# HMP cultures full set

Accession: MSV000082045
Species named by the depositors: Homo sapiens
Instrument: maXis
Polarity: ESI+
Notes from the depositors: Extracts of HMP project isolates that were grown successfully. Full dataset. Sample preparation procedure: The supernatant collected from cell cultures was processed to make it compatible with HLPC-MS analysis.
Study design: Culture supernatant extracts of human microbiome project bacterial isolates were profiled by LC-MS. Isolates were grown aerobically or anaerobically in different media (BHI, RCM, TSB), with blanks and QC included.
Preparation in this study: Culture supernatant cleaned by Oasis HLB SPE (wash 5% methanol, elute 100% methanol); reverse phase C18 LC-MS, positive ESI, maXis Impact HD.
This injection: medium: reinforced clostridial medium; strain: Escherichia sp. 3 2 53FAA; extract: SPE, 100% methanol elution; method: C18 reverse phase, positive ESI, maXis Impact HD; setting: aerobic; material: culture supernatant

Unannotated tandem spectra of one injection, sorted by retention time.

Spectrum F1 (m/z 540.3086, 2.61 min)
mass=86.0961;height=2771
mass=141.1002;height=883
mass=155.1179;height=1528
mass=183.1131;height=1005
mass=183.1487;height=1398
mass=200.1389;height=6250
mass=201.1421;height=728
mass=211.1437;height=750
mass=215.1388;height=10000
mass=216.1423;height=948
mass=228.1337;height=1697
mass=308.1968;height=889
mass=316.1865;height=751
mass=417.7369;height=800

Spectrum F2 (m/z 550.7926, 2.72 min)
mass=127.0855;height=525
mass=136.0755;height=2725
mass=155.0816;height=1570
mass=183.1490;height=849
mass=213.0869;height=1033
mass=217.1340;height=1420
mass=230.1142;height=10000
mass=231.1161;height=1050
mass=235.1440;height=1608
mass=245.1296;height=667
mass=252.1349;height=588
mass=263.1397;height=831
mass=337.2237;height=1257
mass=365.2191;height=1937

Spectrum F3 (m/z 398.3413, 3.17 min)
mass=116.0687;height=553
mass=166.0329;height=494
mass=166.0952;height=632
mass=188.0547;height=553
mass=197.0868;height=652
mass=270.0645;height=533
mass=299.1086;height=988
mass=308.1758;height=474
mass=310.1293;height=533
mass=331.6504;height=593
mass=334.1673;height=514
mass=372.2444;height=494
mass=374.7154;height=672
mass=398.3405;height=10000

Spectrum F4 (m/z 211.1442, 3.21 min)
mass=84.9608;height=1023
mass=96.0430;height=985
mass=110.1060;height=833
mass=114.0887;height=568
mass=121.0686;height=795
mass=126.0778;height=947
mass=131.9217;height=757
mass=153.1613;height=1364
mass=154.0732;height=1439
mass=178.9109;height=720
mass=183.1392;height=795
mass=185.1638;height=1477
mass=193.1293;height=1439
mass=211.1475;height=10000

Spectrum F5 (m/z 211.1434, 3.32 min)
mass=84.9605;height=612
mass=86.0976;height=1183
mass=99.0397;height=631
mass=169.0739;height=237
mass=182.1606;height=414
mass=183.1547;height=690
mass=185.0691;height=335
mass=187.9681;height=355
mass=188.0822;height=316
mass=191.9425;height=414
mass=193.0769;height=868
mass=194.0789;height=473
mass=211.1417;height=10000

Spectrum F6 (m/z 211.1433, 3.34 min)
mass=86.0946;height=2008
mass=96.0807;height=844
mass=98.0586;height=1887
mass=99.0647;height=1165
mass=124.9969;height=442
mass=139.1324;height=964
mass=140.1456;height=2208
mass=142.0617;height=643
mass=169.0733;height=1968
mass=177.0481;height=1245
mass=183.1461;height=1044
mass=193.0851;height=844
mass=211.1410;height=10000

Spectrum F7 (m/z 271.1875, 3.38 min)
mass=107.0846;height=1327
mass=138.0382;height=494
mass=154.0709;height=587
mass=159.0843;height=710
mass=167.0354;height=1111
mass=176.9664;height=494
mass=193.0061;height=525
mass=195.1567;height=648
mass=227.1830;height=679
mass=233.1206;height=555
mass=248.0495;height=710
mass=250.0411;height=525
mass=265.0450;height=957
mass=271.1904;height=10000

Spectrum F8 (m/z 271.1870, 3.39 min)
mass=83.0834;height=259
mass=127.0771;height=293
mass=177.1248;height=270
mass=188.0204;height=225
mass=195.1391;height=1069
mass=207.0985;height=247
mass=208.0820;height=349
mass=213.1547;height=304
mass=230.0764;height=439
mass=232.8507;height=247
mass=243.0507;height=236
mass=255.1280;height=236
mass=255.1621;height=799
mass=271.1881;height=10000

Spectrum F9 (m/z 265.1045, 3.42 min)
mass=79.0527;height=1234
mass=123.9998;height=1146
mass=132.0797;height=661
mass=153.0526;height=661
mass=159.0455;height=1146
mass=180.0656;height=1013
mass=208.1020;height=1146
mass=219.1472;height=1013
mass=223.0634;height=617
mass=225.0462;height=1190
mass=241.0020;height=969
mass=246.0684;height=485
mass=265.1035;height=10000

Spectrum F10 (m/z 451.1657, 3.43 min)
mass=117.0102;height=1715
mass=135.0204;height=858
mass=165.0351;height=1852
mass=175.0156;height=7974
mass=275.0645;height=799
mass=301.1192;height=721
mass=313.1183;height=1150
mass=331.1294;height=4502
mass=377.0834;height=1521
mass=387.1940;height=1462
mass=388.2034;height=760
mass=395.1019;height=10000
mass=396.1004;height=780
mass=433.1507;height=1462

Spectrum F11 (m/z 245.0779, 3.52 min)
mass=86.0756;height=940
mass=103.0544;height=1025
mass=108.0660;height=1111
mass=120.0814;height=2563
mass=133.9384;height=1367
mass=154.0773;height=854
mass=237.0699;height=769
mass=245.0769;height=10000

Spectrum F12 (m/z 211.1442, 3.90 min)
mass=84.9604;height=1599
mass=86.0939;height=2279
mass=88.9502;height=919
mass=114.0899;height=1394
mass=125.9844;height=1565
mass=139.0478;height=1157
mass=154.0692;height=1361
mass=171.0274;height=1259
mass=183.1453;height=1462
mass=187.0354;height=816
mass=187.1068;height=1021
mass=188.0202;height=782
mass=193.0027;height=884
mass=211.1460;height=10000

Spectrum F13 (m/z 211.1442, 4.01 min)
mass=86.0953;height=4172
mass=98.0584;height=1024
mass=114.0944;height=1142
mass=154.0551;height=866
mass=167.0555;height=906
mass=194.0792;height=866
mass=195.0607;height=945
mass=211.1417;height=10000

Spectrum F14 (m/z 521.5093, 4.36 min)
mass=170.9743;height=1320
mass=277.1369;height=1281
mass=309.1265;height=1320
mass=355.9706;height=1320
mass=386.4698;height=1801
mass=395.4828;height=2920
mass=400.9141;height=1400
mass=442.4860;height=4280
mass=451.4899;height=2159
mass=479.0667;height=1400
mass=498.4886;height=10000
mass=498.9672;height=2839
mass=507.4957;height=1801
mass=510.2988;height=1281

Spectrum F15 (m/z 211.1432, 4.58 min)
mass=86.0966;height=1245
mass=98.0592;height=2283
mass=105.0320;height=955
mass=129.1253;height=872
mass=138.1301;height=1785
mass=139.1320;height=830
mass=156.0423;height=1162
mass=157.9823;height=1038
mass=168.1427;height=872
mass=178.0548;height=1370
mass=183.1137;height=830
mass=183.1453;height=2905
mass=185.1588;height=1411
mass=211.1462;height=10000

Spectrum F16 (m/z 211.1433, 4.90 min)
mass=84.9368;height=749
mass=87.1015;height=684
mass=88.9557;height=880
mass=118.9127;height=782
mass=125.9749;height=619
mass=129.9342;height=782
mass=153.1191;height=1140
mass=169.0128;height=619
mass=183.1494;height=1368
mass=188.9552;height=749
mass=192.0990;height=456
mass=193.1432;height=521
mass=211.1456;height=10000

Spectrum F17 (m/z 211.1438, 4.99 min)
mass=86.0952;height=1722
mass=98.0596;height=1284
mass=127.0816;height=574
mass=137.0382;height=980
mass=137.1201;height=642
mass=138.1262;height=608
mass=157.0437;height=1014
mass=168.0620;height=980
mass=183.1513;height=1385
mass=197.1126;height=811
mass=211.1458;height=10000

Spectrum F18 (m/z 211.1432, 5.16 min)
mass=86.0952;height=2335
mass=90.9472;height=895
mass=127.0846;height=1129
mass=154.0727;height=1750
mass=190.1386;height=1050
mass=199.0362;height=623
mass=204.9432;height=739
mass=211.1417;height=10000

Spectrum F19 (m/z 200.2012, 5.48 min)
mass=81.0683;height=248
mass=83.0834;height=403
mass=84.0810;height=1225
mass=84.9584;height=248
mass=97.0981;height=310
mass=200.2030;height=10000

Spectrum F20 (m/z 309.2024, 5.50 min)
mass=110.9750;height=440
mass=111.0391;height=1125
mass=132.0810;height=562
mass=167.0671;height=636
mass=180.8103;height=416
mass=183.1059;height=685
mass=221.1546;height=905
mass=243.9896;height=464
mass=263.0118;height=685
mass=270.3148;height=416
mass=289.0625;height=513
mass=293.2051;height=489
mass=307.0736;height=440
mass=309.2022;height=10000

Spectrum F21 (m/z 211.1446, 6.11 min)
mass=87.1005;height=606
mass=114.0933;height=523
mass=123.0669;height=717
mass=138.1123;height=826
mass=183.1472;height=1460
mass=194.1152;height=496
mass=211.1475;height=10000

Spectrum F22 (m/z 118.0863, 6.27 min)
mass=94.9427;height=1104
mass=118.0857;height=10000

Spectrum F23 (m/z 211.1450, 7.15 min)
mass=84.9612;height=1226
mass=86.0916;height=1650
mass=111.1097;height=1226
mass=183.1512;height=991
mass=185.1718;height=1415
mass=211.1414;height=10000

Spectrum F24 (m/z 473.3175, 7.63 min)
mass=115.9677;height=620
mass=117.0736;height=801
mass=121.0731;height=594
mass=249.0695;height=6924
mass=250.0688;height=1266
mass=255.1436;height=594
mass=268.1285;height=646
mass=286.8037;height=1085
mass=305.1324;height=2480
mass=361.1960;height=10000
mass=417.2552;height=7183
mass=418.2583;height=878
mass=431.2748;height=594
mass=473.3181;height=2712

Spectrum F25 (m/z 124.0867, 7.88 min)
mass=80.0448;height=277
mass=124.0874;height=10000

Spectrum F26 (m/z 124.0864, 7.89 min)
mass=101.9382;height=316
mass=124.0864;height=10000

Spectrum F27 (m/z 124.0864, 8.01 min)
mass=83.0459;height=260
mass=83.0596;height=428
mass=124.0845;height=10000

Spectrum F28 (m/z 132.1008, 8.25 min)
mass=79.0020;height=3428
mass=86.0914;height=6001
mass=92.8974;height=4856
mass=97.0070;height=10000
mass=121.9601;height=8857
mass=123.9638;height=5713
mass=132.0990;height=7427

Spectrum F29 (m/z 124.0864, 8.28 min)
mass=83.0602;height=328
mass=124.0871;height=10000

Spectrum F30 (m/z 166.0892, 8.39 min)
mass=79.0533;height=839
mass=82.9402;height=1014
mass=83.0595;height=2588
mass=93.0675;height=1014
mass=107.0591;height=909
mass=112.0835;height=1049
mass=120.0814;height=10000
mass=121.0746;height=1014
mass=124.0642;height=1119
mass=124.0863;height=1538
mass=125.0755;height=559
mass=148.0834;height=385
mass=153.0767;height=490

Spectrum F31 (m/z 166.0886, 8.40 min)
mass=83.0562;height=1057
mass=93.0696;height=566
mass=120.0793;height=10000
mass=121.0685;height=1019
mass=124.0847;height=3057
mass=125.0770;height=1925
mass=125.1111;height=792
mass=131.0394;height=868
mass=136.0727;height=566
mass=148.0872;height=1698
mass=149.0749;height=906
mass=150.0605;height=755

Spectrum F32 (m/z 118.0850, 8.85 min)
mass=94.9410;height=1313
mass=118.0873;height=10000

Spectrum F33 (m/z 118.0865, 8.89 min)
mass=94.9445;height=524
mass=118.0838;height=10000

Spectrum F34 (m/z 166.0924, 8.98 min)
mass=84.0456;height=656
mass=109.0655;height=1025
mass=120.0796;height=10000
mass=122.0861;height=492
mass=124.0886;height=1763
mass=125.0657;height=820
mass=125.0829;height=2788
mass=127.1186;height=984
mass=131.0513;height=3237
mass=136.1030;height=779
mass=139.1026;height=697

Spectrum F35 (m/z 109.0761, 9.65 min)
mass=87.9984;height=901
mass=109.0758;height=10000
